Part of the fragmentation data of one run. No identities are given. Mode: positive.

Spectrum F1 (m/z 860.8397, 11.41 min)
184.0692/4%|533.5315/8%|559.5329/4%
559.5560/4%|561.5445/6%|561.5644/13%
563.5798/18%|587.5682/8%|587.5926/3%
589.5949/47%|620.7093/7%|661.6138/3%
675.6246/92%|802.8640/8%|843.8089/4%
843.8654/5%|843.8906/6%|860.8474/100%

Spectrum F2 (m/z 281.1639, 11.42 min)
121.0289/4%|122.0320/3%|123.0330/4%
149.0224/57%|150.0261/90%|151.0271/100%
205.0869/4%|206.0894/8%|207.0908/19%
281.1643/23%

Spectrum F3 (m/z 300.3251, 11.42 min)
57.0751/1%|88.1118/3%|102.1366/2%
180.9810/1%|187.0031/2%|197.9504/4%
239.9983/4%|247.1604/2%|258.0201/2%
265.1838/2%|268.2950/1%|282.1538/3%
282.3097/6%|283.1754/13%|283.2172/5%
283.2412/3%|283.2619/3%|300.3260/100%

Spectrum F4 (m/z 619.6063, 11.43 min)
282.2831/2%|312.3611/3%|340.4002/2%
577.6124/2%|619.5992/100%

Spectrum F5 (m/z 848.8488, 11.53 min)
519.5172/10%|533.5314/20%|549.4850/46%
551.5062/31%|575.5078/96%|575.5803/7%
577.5194/35%|577.5921/80%|591.6010/6%
591.6218/9%|603.5428/6%|605.6185/8%
662.6171/13%|663.6118/57%|761.5985/8%
831.7450/9%|831.8657/9%|848.8484/100%

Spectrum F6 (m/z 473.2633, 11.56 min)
59.0619/15%|88.1132/3%|195.0353/3%
226.9999/3%|301.1398/8%|305.1226/2%
308.9922/2%|357.1452/5%|361.1962/8%
378.9095/5%|384.9898/2%|413.0037/2%
413.2690/31%|413.2980/6%|415.2751/3%
438.3620/3%|455.9634/2%|473.2644/100%

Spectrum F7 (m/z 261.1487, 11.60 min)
56.9651/19%|79.0528/7%|88.1141/35%
98.9749/78%|98.9879/25%|99.9808/100%
140.9811/20%|142.0347/10%|158.0154/31%
158.9954/21%|159.0310/21%|200.0623/71%
201.0127/47%|243.1211/52%|244.0490/13%

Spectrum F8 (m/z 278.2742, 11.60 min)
98.9751/12%|121.0271/3%|149.0225/100%
158.0113/28%|205.0865/18%|218.0702/4%

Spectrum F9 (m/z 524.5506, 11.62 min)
339.2850/1%|436.4550/24%|450.4720/3%
453.4821/4%|507.5227/21%|524.5529/100%

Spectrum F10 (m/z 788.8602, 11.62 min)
184.0721/34%|524.3891/1%|603.5297/22%
606.6880/2%|771.5622/2%|786.1030/2%
788.8627/100%

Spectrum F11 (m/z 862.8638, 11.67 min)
313.3079/2%|519.5045/2%|533.5312/18%
535.5453/2%|547.5549/4%|561.5601/3%
563.5803/8%|577.5813/2%|589.5928/9%
591.6101/64%|605.6409/2%|677.6245/2%
677.6531/3%|761.6015/3%|775.5135/2%
845.7432/2%|845.8557/4%|862.8621/100%

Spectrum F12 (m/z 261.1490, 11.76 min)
88.1125/26%|97.9906/8%|98.9757/100%
99.9791/31%|140.0005/37%|141.0051/49%
158.9982/18%|160.0009/18%|160.0223/25%
160.0397/14%|200.9247/28%|200.9947/16%
201.0252/49%|201.0718/14%|220.0542/42%
242.9722/16%|242.9852/15%|244.1107/13%

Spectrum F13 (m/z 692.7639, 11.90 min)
244.2637/3%|272.2947/2%|282.3152/6%
286.3102/2%|300.3277/2%|301.1434/11%
302.1458/8%|312.3631/1%|328.3584/1%
413.2664/25%|414.2715/38%|577.5230/37%
604.6758/2%|675.4992/1%|692.7660/100%

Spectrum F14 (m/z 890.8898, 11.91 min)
533.5295/4%|535.5432/1%|547.5470/8%
561.5622/15%|563.5761/3%|575.5768/4%
577.5923/1%|589.5957/3%|591.6101/24%
603.6091/4%|605.6273/5%|617.6248/8%
619.6393/21%|705.6655/1%|803.5617/4%
832.6581/1%|873.8829/4%|890.8922/100%

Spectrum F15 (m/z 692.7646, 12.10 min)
282.3156/2%|286.3098/2%|300.3265/5%
301.1417/13%|302.1444/8%|328.3569/75%
356.3887/2%|370.4045/7%|412.4512/4%
413.2671/27%|414.2708/40%|454.4990/6%
496.5433/2%|538.5905/4%|577.5209/31%
675.4956/2%|692.7667/100%

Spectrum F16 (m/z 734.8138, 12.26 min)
184.0728/15%|244.2630/3%|272.2927/1%
282.3150/3%|286.3093/1%|300.3245/1%
310.3497/1%|312.3662/1%|328.3606/2%
496.3335/1%|619.5592/1%|657.3901/1%
734.8115/100%

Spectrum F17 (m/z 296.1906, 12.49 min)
121.0282/3%|149.0228/100%|205.0853/19%
279.1591/21%

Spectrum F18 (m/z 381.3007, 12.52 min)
60.0821/2%|60.0893/2%|102.1286/100%
103.1321/45%|280.1639/3%

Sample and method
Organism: Mus musculus
Study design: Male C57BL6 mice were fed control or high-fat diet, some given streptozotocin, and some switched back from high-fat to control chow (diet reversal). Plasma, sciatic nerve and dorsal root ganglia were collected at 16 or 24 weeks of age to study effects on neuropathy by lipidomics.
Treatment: high-fat diet plus streptozotocin
Material: dorsal root ganglia
Time: 24 weeks of age
Strain: C57BL/6
Study: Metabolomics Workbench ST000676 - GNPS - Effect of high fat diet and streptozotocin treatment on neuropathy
